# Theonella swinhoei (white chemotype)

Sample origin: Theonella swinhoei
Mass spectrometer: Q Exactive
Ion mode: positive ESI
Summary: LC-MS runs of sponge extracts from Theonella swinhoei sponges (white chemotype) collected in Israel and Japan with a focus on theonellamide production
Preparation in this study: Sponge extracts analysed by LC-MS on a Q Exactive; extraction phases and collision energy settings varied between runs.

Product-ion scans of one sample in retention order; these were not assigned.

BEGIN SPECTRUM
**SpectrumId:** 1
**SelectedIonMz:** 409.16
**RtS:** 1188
m/z|Intensität
409.1620|19
316.2845|2
199.1694|10
171.1380|9
167.0340|10
150.0267|11
149.0235|100
89.0603|5
END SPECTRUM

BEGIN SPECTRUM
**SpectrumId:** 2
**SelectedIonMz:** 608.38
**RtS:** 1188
m/z|Intensität
355.0700|25
299.0617|16
287.1270|16
285.1119|41
285.0096|20
243.1016|15
241.1438|14
241.1221|14
241.0859|16
239.1281|24
217.0860|14
215.1070|18
213.0911|15
197.1174|25
197.0964|23
195.0807|20
185.0963|15
179.1067|20
177.1124|27
175.0757|41
173.0599|84
169.1012|26
169.0262|40
167.0704|25
151.1118|19
151.0756|16
149.0598|18
133.0861|100
END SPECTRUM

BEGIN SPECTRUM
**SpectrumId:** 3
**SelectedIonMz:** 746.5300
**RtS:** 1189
m/z|Intensität
746.5270|41
367.2134|11
285.1117|19
255.1388|10
243.1012|11
241.1423|19
241.0866|11
239.1279|26
228.2041|15
227.2007|100
225.1121|11
219.1013|13
217.0860|15
215.1070|11
213.0914|14
211.1485|13
197.1174|19
197.0965|16
195.0808|19
185.0963|13
179.1068|20
177.1124|28
175.0757|39
174.0633|10
173.0600|90
171.1171|10
169.1012|25
167.0704|32
END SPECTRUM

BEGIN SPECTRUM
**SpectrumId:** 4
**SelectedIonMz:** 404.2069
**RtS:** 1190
m/z|Intensität
149.0234|5
147.0652|5
129.0548|9
127.1120|2
122.0684|5
121.0651|53
119.0495|3
111.0444|6
106.0736|9
105.0703|100
93.0704|7
85.0290|4
83.0498|5
81.0342|2
69.0343|16
57.0344|2
END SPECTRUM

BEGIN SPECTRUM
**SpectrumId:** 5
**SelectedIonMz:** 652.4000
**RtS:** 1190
m/z|Intensität
287.1270|29
285.1116|32
243.1012|20
241.1436|30
241.1220|22
241.0862|17
239.1276|45
225.0909|28
217.0858|17
215.1069|30
213.0910|18
211.1484|17
197.1172|34
197.0963|41
195.0806|25
185.0963|21
179.1067|33
177.1123|28
175.0757|51
173.0599|100
171.1170|16
169.1012|39
169.0262|32
167.0704|36
153.0912|18
151.1119|28
151.0756|21
149.0599|22
END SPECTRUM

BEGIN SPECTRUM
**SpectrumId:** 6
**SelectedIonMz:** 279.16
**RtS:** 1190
m/z|Intensität
230.8684|3
197.0108|3
180.0025|6
179.0002|100
177.0049|5
161.9919|2
160.9896|43
158.9942|2
150.0267|7
149.0234|72
136.9533|15
118.9429|17
113.0602|2
105.0339|8
95.0861|2
90.9483|3
81.0705|2
END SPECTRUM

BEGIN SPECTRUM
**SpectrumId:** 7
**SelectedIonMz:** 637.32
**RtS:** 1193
m/z|Intensität
287.1273|15
285.1117|21
243.1014|15
241.1437|16
241.1218|13
239.1275|26
225.0907|15
217.0858|13
215.1070|19
213.0911|15
211.1483|16
197.1172|20
197.0962|29
195.0805|18
187.1120|16
185.0963|15
179.1066|20
177.1124|27
175.0757|39
173.0599|82
169.1012|36
167.0706|32
153.0911|15
151.1117|15
151.0756|15
149.0598|19
149.0235|14
133.0861|100
END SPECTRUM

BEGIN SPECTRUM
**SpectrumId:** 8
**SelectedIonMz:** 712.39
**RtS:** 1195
m/z|Intensität
696.5261|28
367.2167|13
285.1121|22
255.1385|24
243.1013|14
241.1431|44
239.1279|34
237.1287|13
219.1014|17
217.0861|31
215.1071|15
213.0914|15
211.1484|32
197.1174|41
197.0965|21
195.0808|21
185.0963|18
179.1068|32
177.1124|26
175.0757|52
173.0600|100
169.1013|37
167.0709|37
153.0912|17
151.1120|23
151.0757|16
149.0963|13
149.0600|19
END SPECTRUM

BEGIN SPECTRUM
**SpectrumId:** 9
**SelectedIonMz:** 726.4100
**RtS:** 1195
m/z|Intensität
359.1858|41
315.1595|44
297.1490|18
287.1642|21
285.1119|21
270.1573|18
269.1538|85
243.1013|13
241.1417|24
239.1281|36
219.1012|16
217.0860|18
215.1071|15
213.0914|21
197.1175|23
197.0965|20
195.0808|21
185.0962|27
179.1068|25
177.1124|28
175.0758|44
173.0600|100
169.1012|29
167.0708|38
165.1277|20
153.0912|18
151.1119|17
151.0757|14
END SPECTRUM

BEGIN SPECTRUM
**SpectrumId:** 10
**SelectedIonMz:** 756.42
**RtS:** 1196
m/z|Intensität
255.1384|3
241.1438|3
239.1282|4
219.1011|2
217.0860|3
213.0911|3
211.1482|4
197.1174|3
197.0965|3
195.0808|3
185.0963|3
179.1067|4
177.1123|4
175.0756|7
173.0599|18
169.1012|6
167.0704|6
153.0910|3
151.1118|3
151.0756|3
149.0599|3
133.0861|23
121.1015|2
114.0633|6
113.0602|100
109.0653|2
106.0374|2
105.0340|30
END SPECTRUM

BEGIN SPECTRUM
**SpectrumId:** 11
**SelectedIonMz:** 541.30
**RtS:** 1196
m/z|Intensität
474.3794|5
409.1623|8
404.3367|5
360.3103|6
316.2843|6
285.1116|5
241.1436|6
227.2003|9
217.0861|8
200.1728|10
199.1693|100
197.1173|7
187.1119|11
185.1537|10
179.1064|5
177.1125|9
175.0755|12
173.0597|24
171.1380|38
169.1012|7
167.0702|8
151.1117|5
149.0597|6
149.0233|12
133.0861|37
117.0914|4
114.0634|5
113.0601|85
END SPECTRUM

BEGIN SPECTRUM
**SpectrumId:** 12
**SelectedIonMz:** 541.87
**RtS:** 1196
m/z|Intensität
409.1615|10
404.3376|5
360.3108|7
316.2847|6
285.1114|6
241.1439|6
239.1279|5
227.2007|9
217.0862|9
200.1729|13
199.1695|100
197.1176|7
197.0966|5
187.1119|12
185.1539|9
179.1066|6
177.1126|8
175.0756|12
173.0599|25
172.1413|5
171.1381|39
169.1011|7
167.0706|8
149.0599|5
149.0235|15
133.0862|39
114.0634|6
113.0602|100
END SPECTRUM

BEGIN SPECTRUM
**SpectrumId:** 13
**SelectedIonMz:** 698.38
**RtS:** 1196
m/z|Intensität
241.1436|3
239.1280|3
219.1013|2
197.1173|3
197.0963|3
195.0807|3
185.0961|2
179.1067|3
177.1122|4
175.0756|9
173.0599|13
171.1169|2
169.1010|4
169.0261|2
167.0707|5
153.0910|3
151.1117|3
151.0755|2
149.0599|3
133.0861|20
125.0001|5
121.1015|2
114.0632|7
113.0601|100
106.0373|2
105.0340|30
END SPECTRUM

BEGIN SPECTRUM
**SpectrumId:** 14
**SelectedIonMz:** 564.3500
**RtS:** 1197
m/z|Intensität
518.4055|12
474.3787|19
430.3527|17
404.3376|18
360.3107|22
316.2838|19
285.1116|16
257.0782|13
239.1274|18
235.9769|15
217.0862|11
213.0910|11
213.0523|13
197.1173|15
197.0963|15
195.0805|15
179.1065|13
177.1125|26
175.0756|31
173.0599|59
169.1010|20
169.0261|47
167.0706|22
151.1117|11
151.0755|11
150.1124|11
133.0861|100
125.0001|65
END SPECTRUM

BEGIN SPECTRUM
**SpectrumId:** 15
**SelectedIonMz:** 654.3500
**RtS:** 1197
m/z|Intensität
303.1601|16
287.1275|51
285.1120|25
269.1170|21
259.1328|29
243.1016|30
241.1439|31
241.1222|28
239.1277|40
225.0919|46
219.1013|17
215.1069|47
197.1172|32
197.0964|73
195.0808|20
187.1118|16
185.0964|16
179.1067|32
177.1128|32
175.0757|52
173.0599|100
171.1170|21
169.1012|58
169.0262|27
167.0704|31
151.1118|29
151.0755|20
149.0598|22
END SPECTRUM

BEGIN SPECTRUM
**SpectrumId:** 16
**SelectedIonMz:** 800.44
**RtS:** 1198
m/z|Intensität
784.5793|20
652.4995|12
608.4744|12
410.1651|10
409.1622|35
301.1461|13
285.1117|14
255.1384|18
241.1425|18
239.1279|23
239.1061|10
219.1012|14
217.0861|15
215.1069|15
213.0915|12
211.1484|17
197.1175|15
197.0965|14
195.0808|17
185.0964|13
179.1069|18
177.1124|20
175.0757|33
174.0635|12
173.0600|100
169.1012|22
167.0708|27
167.0342|32
END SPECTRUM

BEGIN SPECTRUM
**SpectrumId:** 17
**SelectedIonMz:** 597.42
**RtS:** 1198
m/z|Intensität
581.4445|6
580.4424|19
536.4167|4
492.3891|5
448.3625|5
407.1884|4
404.3366|6
360.3105|7
316.2846|3
285.1117|6
243.1017|3
241.0860|4
239.1277|5
228.2040|16
227.2005|100
197.1174|5
197.0964|4
195.0808|4
185.0963|4
179.1066|5
177.1127|6
175.0756|9
173.0598|20
169.1012|5
167.0705|7
151.1118|4
149.0598|4
133.0861|26
END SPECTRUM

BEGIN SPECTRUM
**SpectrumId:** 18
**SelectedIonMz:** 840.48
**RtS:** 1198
m/z|Intensität
367.2130|15
327.1591|20
285.1114|16
283.1704|19
255.1385|24
243.1011|12
242.1466|15
241.1434|100
241.0876|10
239.1278|38
237.1286|16
225.1119|10
221.1339|13
219.1011|15
217.0860|13
215.1070|11
213.0916|12
211.1483|47
209.1325|10
197.1175|43
197.0967|14
195.0808|17
185.0963|14
179.1068|29
177.1124|23
177.0910|10
175.0758|33
173.0600|64
END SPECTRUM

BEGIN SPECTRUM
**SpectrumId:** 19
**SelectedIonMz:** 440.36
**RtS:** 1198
m/z|Intensität
438.1935|4
404.3370|7
360.3115|8
316.2845|8
283.1747|4
275.1075|6
272.2583|5
239.1481|4
229.2174|4
228.2039|16
227.2005|86
185.1907|4
177.1124|20
173.0601|5
171.1381|8
167.0858|4
167.0335|5
150.0267|4
149.0234|43
141.1640|5
134.0897|6
133.0861|100
127.1119|5
117.0912|6
113.0601|32
109.1017|4
105.0340|11
97.1016|4
END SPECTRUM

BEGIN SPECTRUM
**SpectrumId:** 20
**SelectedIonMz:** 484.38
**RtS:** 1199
m/z|Intensität
228.2040|21
227.2006|100
177.1122|4
173.0599|2
171.1381|2
133.0861|20
113.0601|11
105.0339|6
END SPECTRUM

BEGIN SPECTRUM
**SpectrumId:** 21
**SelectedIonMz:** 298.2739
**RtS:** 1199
m/z|Intensität
283.0298|38
280.9049|21
230.8683|27
149.1326|22
147.1168|20
135.1171|28
133.1013|21
133.0860|39
123.1171|35
121.1015|36
119.0859|18
111.1172|30
111.0809|18
109.1016|67
107.0860|31
105.0339|24
97.1017|79
95.0861|100
93.0705|23
89.0603|88
85.1018|34
83.0862|92
81.0705|87
71.0863|59
69.0707|90
67.0550|39
57.0708|70
55.0551|28
END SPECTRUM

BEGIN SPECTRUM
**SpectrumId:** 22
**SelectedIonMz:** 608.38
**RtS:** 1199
m/z|Intensität
355.0696|36
299.0618|19
287.1274|16
285.1121|55
285.0096|29
243.1009|14
241.1434|24
241.0861|23
239.1276|33
239.0952|14
215.1064|15
213.0911|14
197.1172|37
197.0962|19
195.1015|16
195.0807|20
179.1066|32
177.1123|25
177.0909|15
175.0757|39
173.0598|82
169.1013|23
169.0262|40
167.0704|26
151.1118|25
151.0755|21
149.0599|18
133.0861|100
END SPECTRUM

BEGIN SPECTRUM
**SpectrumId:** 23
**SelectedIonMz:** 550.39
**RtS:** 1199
m/z|Intensität
536.4163|15
518.4038|17
474.3788|20
430.3532|18
404.3373|26
363.1627|18
360.3108|28
316.2844|28
288.0807|17
285.1116|16
266.9588|71
265.9626|35
248.9479|16
243.1015|17
239.9716|70
239.1279|17
221.9610|100
211.9766|16
197.1174|17
197.0964|17
179.1065|16
177.1123|22
175.0756|41
173.0598|71
169.1012|24
167.0706|29
133.0861|99
114.0633|19
END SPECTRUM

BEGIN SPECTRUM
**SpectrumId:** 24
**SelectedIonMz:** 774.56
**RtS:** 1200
m/z|Intensität
774.5573|100
757.5502|21
756.5466|44
712.5205|19
669.4982|12
668.4943|29
625.4718|16
624.4683|39
602.3740|11
581.4459|16
580.4423|46
537.4197|14
536.4160|40
518.4047|12
492.3894|26
474.3786|18
448.3631|11
430.3527|17
386.3266|11
241.1430|9
239.1275|10
197.1172|9
179.1068|9
177.1122|11
175.0755|18
173.0599|37
169.1010|10
167.0703|14
END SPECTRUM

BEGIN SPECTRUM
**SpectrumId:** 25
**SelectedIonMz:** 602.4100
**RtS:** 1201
m/z|Intensität
285.1120|15
280.1309|8
257.1167|7
243.1014|9
241.1439|14
241.0864|9
239.1283|17
217.0861|9
215.1071|8
213.0912|7
197.1175|18
197.0965|9
195.1016|7
195.0809|12
185.0963|9
179.1068|17
177.1123|12
175.0757|26
173.0598|45
172.1415|12
171.1382|100
169.1014|14
167.0709|17
153.0912|7
151.1119|14
151.0756|11
149.0600|10
133.0862|52
END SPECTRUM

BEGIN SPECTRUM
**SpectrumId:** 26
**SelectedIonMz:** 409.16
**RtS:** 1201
m/z|Intensität
409.1620|17
316.2841|2
199.1693|9
171.1380|6
167.0340|10
150.0266|11
149.0234|100
89.0603|5
END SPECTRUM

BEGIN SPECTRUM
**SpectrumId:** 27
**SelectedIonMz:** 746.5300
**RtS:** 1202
m/z|Intensität
746.5270|46
367.2136|10
285.1111|18
247.1124|10
243.1011|11
241.1425|18
241.0866|11
239.1280|25
228.2041|17
227.2007|100
225.1122|10
219.1011|13
217.0860|15
215.1070|11
213.0912|11
211.1483|11
197.1175|18
197.0965|15
195.0809|17
185.0964|13
179.1069|20
177.1124|26
175.0757|36
174.0635|9
173.0600|86
171.1172|10
169.1012|23
167.0705|30
END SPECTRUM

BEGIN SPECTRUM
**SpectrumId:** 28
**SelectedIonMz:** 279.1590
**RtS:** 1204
m/z|Intensität
230.8681|3
197.0108|3
180.0026|6
179.0002|100
177.0051|5
171.1380|9
161.9919|2
160.9895|46
158.9941|2
150.0266|9
149.0234|97
148.9900|2
136.9533|44
131.9872|2
118.9429|45
116.9475|2
113.0600|3
109.1015|2
109.0320|2
105.0339|6
95.0861|3
90.9483|7
83.0862|2
81.0705|3
81.0009|3
72.9379|3
69.0707|2
57.0707|18
END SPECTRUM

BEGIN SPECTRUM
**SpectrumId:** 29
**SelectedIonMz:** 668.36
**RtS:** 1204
m/z|Intensität
652.5003|24
359.0288|25
285.1118|22
255.1384|30
243.1014|14
241.1435|26
239.1269|42
219.1014|17
217.0862|25
215.1072|15
213.0915|16
211.1485|45
197.1173|29
197.0964|21
195.1015|14
195.0807|23
185.0962|17
179.1069|25
177.1123|26
175.0758|57
173.0601|100
169.1013|42
167.0704|36
153.0912|16
151.1119|21
151.0757|14
149.0964|14
149.0599|20
END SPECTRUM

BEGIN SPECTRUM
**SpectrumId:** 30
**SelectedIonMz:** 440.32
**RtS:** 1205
m/z|Intensität
438.1926|8
404.3360|4
360.3106|5
357.1828|4
354.2090|3
329.1898|8
329.1173|4
316.2844|7
283.1757|4
275.1061|11
228.2039|22
227.2004|100
185.1902|5
177.1123|18
173.0596|6
171.1377|6
150.0270|5
149.0233|47
141.1632|5
134.0893|5
133.0860|87
127.1118|5
125.0962|5
117.0911|5
114.0636|4
113.0600|36
105.0339|12
97.1018|4
END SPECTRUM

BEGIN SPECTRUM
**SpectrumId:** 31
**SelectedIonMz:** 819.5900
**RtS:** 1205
m/z|Intensität
819.5867|98
801.5759|44
800.5727|77
756.5473|37
713.5242|29
712.5206|60
669.4983|38
668.4943|87
625.4720|39
624.4683|91
581.4456|35
580.4421|92
536.4161|61
518.4049|29
492.3896|40
474.3782|38
430.3523|35
386.3264|26
241.1423|26
239.1274|30
219.1013|24
197.1172|23
195.0805|23
179.1066|26
177.1122|32
175.0757|51
173.0598|100
169.1010|26
END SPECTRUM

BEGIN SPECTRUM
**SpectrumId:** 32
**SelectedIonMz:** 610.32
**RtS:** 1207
m/z|Intensität
355.0699|43
299.0618|27
287.1276|32
285.1121|28
285.0099|40
280.1308|28
243.1017|20
241.1435|28
239.1278|29
239.0956|18
225.0910|23
215.1069|29
197.1174|38
197.0964|40
195.0807|18
185.0963|17
182.1543|22
179.1068|35
177.1124|25
175.0757|43
173.0598|79
171.1169|19
169.1014|35
169.0262|31
167.0704|26
151.1119|31
151.0757|17
133.0862|100
END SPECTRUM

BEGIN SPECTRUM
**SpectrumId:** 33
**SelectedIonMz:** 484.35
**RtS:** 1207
m/z|Intensität
228.2040|20
227.2006|100
177.1123|4
173.0594|2
171.1378|2
133.0861|17
113.0601|10
105.0339|4
END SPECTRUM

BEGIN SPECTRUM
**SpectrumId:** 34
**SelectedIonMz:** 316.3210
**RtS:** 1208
m/z|Intensität
316.3208|100
299.0614|2
298.3100|6
225.0424|2
214.9301|2
213.9225|2
211.1480|2
196.9200|2
173.0598|3
123.1172|2
121.1015|2
121.0651|2
109.1016|3
106.0867|36
105.0340|2
97.1017|3
95.0861|4
91.0547|2
89.0603|3
88.0763|17
85.1018|6
83.0862|3
81.0705|4
71.0863|9
70.0659|5
69.0707|4
67.0550|2
57.0708|10
END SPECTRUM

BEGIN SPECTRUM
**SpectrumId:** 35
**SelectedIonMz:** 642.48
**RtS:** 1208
m/z|Intensität
642.4790|100
625.4719|28
624.4685|69
580.4424|19
536.4162|19
492.3899|23
470.2959|13
448.3634|34
430.3529|17
404.3369|19
360.3109|14
285.1117|14
243.1010|12
241.1437|13
239.1279|18
228.2040|17
227.2006|99
197.1174|16
197.0964|12
195.0808|13
179.1067|16
177.1125|16
175.0756|29
173.0599|57
169.1012|17
167.0705|20
151.1118|13
133.0861|58
END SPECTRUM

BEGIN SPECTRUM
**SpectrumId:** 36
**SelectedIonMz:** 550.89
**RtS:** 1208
m/z|Intensität
536.4180|4
518.4082|3
492.3917|3
474.3804|5
430.3525|4
404.3376|6
386.3260|4
360.3115|7
316.2841|7
288.0807|3
285.1113|3
266.9588|16
265.9624|8
248.9474|3
239.9715|13
227.2007|100
221.9609|17
211.9768|3
197.1176|3
197.0964|3
181.9665|3
177.1122|4
175.0758|7
173.0598|12
169.1011|5
167.0705|5
133.0861|20
114.0635|4
END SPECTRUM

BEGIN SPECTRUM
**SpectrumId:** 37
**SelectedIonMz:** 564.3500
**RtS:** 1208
m/z|Intensität
547.3256|9
287.1270|10
285.1118|38
257.0782|12
241.1219|9
241.0860|12
239.1278|14
239.1058|11
235.9767|12
217.0859|10
215.1068|13
213.0911|10
213.0524|13
197.1171|13
197.0963|16
195.0806|12
185.0964|9
179.1066|12
177.1123|27
175.0756|34
173.0598|53
169.1012|21
169.0261|50
167.0703|20
151.1115|10
151.0754|9
133.0861|100
125.0001|69
END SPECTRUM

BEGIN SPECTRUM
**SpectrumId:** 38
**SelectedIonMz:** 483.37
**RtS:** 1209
m/z|Intensität
228.2040|18
227.2006|100
177.1122|2
133.0861|13
113.0601|7
105.0340|3
END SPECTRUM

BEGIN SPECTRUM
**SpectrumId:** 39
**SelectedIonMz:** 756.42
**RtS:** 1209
m/z|Intensität
740.5513|2
255.1384|3
241.1437|3
239.1281|4
217.0860|3
215.1068|3
213.0913|2
211.1483|3
197.1173|3
197.0964|3
195.0807|3
185.0962|2
179.1067|4
177.1122|4
175.0756|8
174.0632|3
173.0599|21
169.1011|5
167.0703|5
153.0911|3
151.1118|3
151.0756|3
149.0598|4
133.0861|21
121.1015|2
114.0633|6
113.0601|100
105.0340|31
END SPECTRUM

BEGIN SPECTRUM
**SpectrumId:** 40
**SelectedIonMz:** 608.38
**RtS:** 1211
m/z|Intensität
355.0698|31
299.0615|15
287.1272|34
285.1118|23
285.0095|24
280.1309|19
259.1327|21
243.1012|17
241.1437|21
241.1216|16
239.1276|32
225.0914|29
215.1068|34
197.1171|26
197.0962|44
195.0804|16
182.1539|15
179.1065|23
177.1123|28
175.0756|41
173.0598|62
169.1011|34
169.0261|46
167.0704|20
151.1118|20
151.0755|14
149.0599|14
133.0861|100
END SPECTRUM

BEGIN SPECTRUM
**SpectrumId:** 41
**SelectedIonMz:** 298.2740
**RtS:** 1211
m/z|Intensität
283.0300|41
280.9049|15
230.8683|25
149.1326|18
147.1168|18
135.1170|28
133.1014|20
133.0860|39
123.1171|34
121.1015|32
119.0858|15
111.1172|26
109.1016|59
107.0859|29
105.0340|32
97.1017|69
97.0654|17
95.0861|88
93.0705|23
89.0603|100
85.1018|30
83.0862|84
81.0705|79
71.0863|54
69.0707|78
67.0550|36
57.0708|65
55.0551|27
END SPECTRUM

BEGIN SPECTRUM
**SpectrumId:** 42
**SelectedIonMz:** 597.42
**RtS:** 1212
m/z|Intensität
581.4456|6
580.4426|20
536.4163|4
492.3895|5
448.3632|6
404.3371|6
360.3108|7
316.2850|4
285.1118|8
243.1010|4
241.1437|5
241.0862|4
239.1278|6
228.2039|17
227.2006|100
197.1175|8
197.0965|4
195.0808|4
179.1067|7
177.1125|6
175.0757|10
173.0598|19
169.1011|6
167.0705|6
151.1118|5
151.0755|4
149.0597|4
133.0861|24
END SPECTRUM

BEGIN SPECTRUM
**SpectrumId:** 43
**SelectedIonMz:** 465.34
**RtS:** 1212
m/z|Intensität
448.3630|4
361.0265|4
360.0287|4
359.0277|2
228.2311|2
228.2039|18
227.2005|100
211.1483|2
175.0754|4
173.0597|9
171.1380|2
169.1012|2
149.0233|3
133.0860|11
113.0601|11
105.0339|10
END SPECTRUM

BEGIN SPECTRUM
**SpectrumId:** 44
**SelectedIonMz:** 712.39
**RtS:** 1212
m/z|Intensität
696.5259|26
520.4211|12
285.1117|21
255.1383|18
243.1010|13
241.1437|21
241.0863|12
239.1280|26
219.1011|15
217.0858|17
215.1068|14
213.0912|20
211.1483|21
197.1174|21
197.0965|18
195.0808|19
185.0963|16
179.1066|21
177.1124|26
175.0757|43
173.0599|100
169.1012|29
167.0704|31
153.0911|15
151.1118|15
151.0756|13
149.0599|17
149.0236|12
END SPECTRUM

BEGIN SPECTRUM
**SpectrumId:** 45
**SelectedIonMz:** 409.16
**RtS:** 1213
m/z|Intensität
409.1620|27
316.2839|2
199.1693|11
171.1380|7
167.0339|10
150.0267|11
149.0234|100
89.0603|6
END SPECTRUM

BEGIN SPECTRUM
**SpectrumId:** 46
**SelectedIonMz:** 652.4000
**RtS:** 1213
m/z|Intensität
287.1261|13
285.1117|25
243.1013|16
241.1434|29
241.0865|14
239.1275|35
219.1011|24
217.0857|20
215.1069|17
213.0916|15
211.1479|15
197.1171|29
197.0961|25
195.0805|20
185.0962|18
179.1066|25
177.1123|30
175.0755|75
174.0630|12
173.0598|100
171.1172|13
169.1010|31
169.0261|43
167.0703|32
153.0910|16
151.1117|22
151.0754|17
149.0597|21
END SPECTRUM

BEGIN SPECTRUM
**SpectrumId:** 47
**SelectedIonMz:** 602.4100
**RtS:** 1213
m/z|Intensität
285.1114|7
280.1308|10
243.1012|7
241.1439|9
239.1282|9
219.1016|5
217.0859|5
215.1072|5
213.0912|5
197.1175|10
197.0965|7
195.0808|7
185.0963|6
182.1541|8
179.1067|9
177.1123|9
175.0755|18
173.0596|30
172.1414|12
171.1380|100
171.1173|4
169.1013|10
167.0706|12
153.0911|5
151.1118|7
151.0755|5
149.0599|6
133.0861|38
END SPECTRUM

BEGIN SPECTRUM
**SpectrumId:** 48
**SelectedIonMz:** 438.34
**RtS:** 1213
m/z|Intensität
404.3370|3
385.1793|4
375.1960|3
360.3109|3
357.1841|4
330.1928|3
329.1891|9
329.1171|3
316.2842|3
301.1229|4
283.1753|3
276.1087|3
275.1065|11
228.2037|17
227.2004|100
199.1690|5
177.1121|9
173.0592|3
171.1379|3
149.0233|27
133.0860|42
127.1119|8
125.0964|4
124.9999|3
117.0914|3
113.0600|16
109.1016|4
105.0339|5
END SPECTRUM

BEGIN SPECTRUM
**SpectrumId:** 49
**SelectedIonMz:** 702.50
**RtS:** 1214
m/z|Intensität
702.4998|17
285.1114|8
247.1121|6
243.1013|5
241.1420|7
239.1277|10
228.2040|16
227.2007|100
219.1013|6
217.0861|6
215.1070|5
213.0913|5
211.1484|5
197.1174|8
197.0964|6
195.0808|8
185.0963|6
179.1068|8
177.1124|10
175.0757|15
173.0600|38
169.1011|10
167.0704|13
153.0911|5
151.1118|6
151.0756|6
149.0599|7
149.0235|5
END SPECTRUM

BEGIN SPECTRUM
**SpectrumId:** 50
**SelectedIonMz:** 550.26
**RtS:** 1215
m/z|Intensität
536.4155|11
404.3374|15
360.3108|22
332.2783|13
316.2841|18
288.0808|20
285.1112|12
283.9610|16
266.9586|77
265.9625|35
248.9480|18
239.9715|73
239.1277|14
222.9644|13
221.9609|100
211.9767|19
197.1173|14
197.0963|15
181.9663|13
179.1067|13
177.1127|16
175.0756|31
173.0597|61
169.1011|20
167.0704|25
133.0861|84
125.0001|13
114.0634|16
END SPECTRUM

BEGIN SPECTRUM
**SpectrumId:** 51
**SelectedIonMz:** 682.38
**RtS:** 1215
m/z|Intensität
359.1859|35
359.0289|18
315.1595|46
297.1494|17
287.1643|21
285.1118|26
270.1573|17
269.1538|82
241.1416|22
239.1283|34
217.0861|17
215.1070|17
213.0913|26
197.1175|23
197.0966|20
195.0809|24
185.0964|27
179.1068|26
177.1124|25
175.0757|45
173.0600|100
169.1013|32
167.0705|36
165.1276|19
151.1120|19
151.0756|17
149.0963|25
149.0600|21
END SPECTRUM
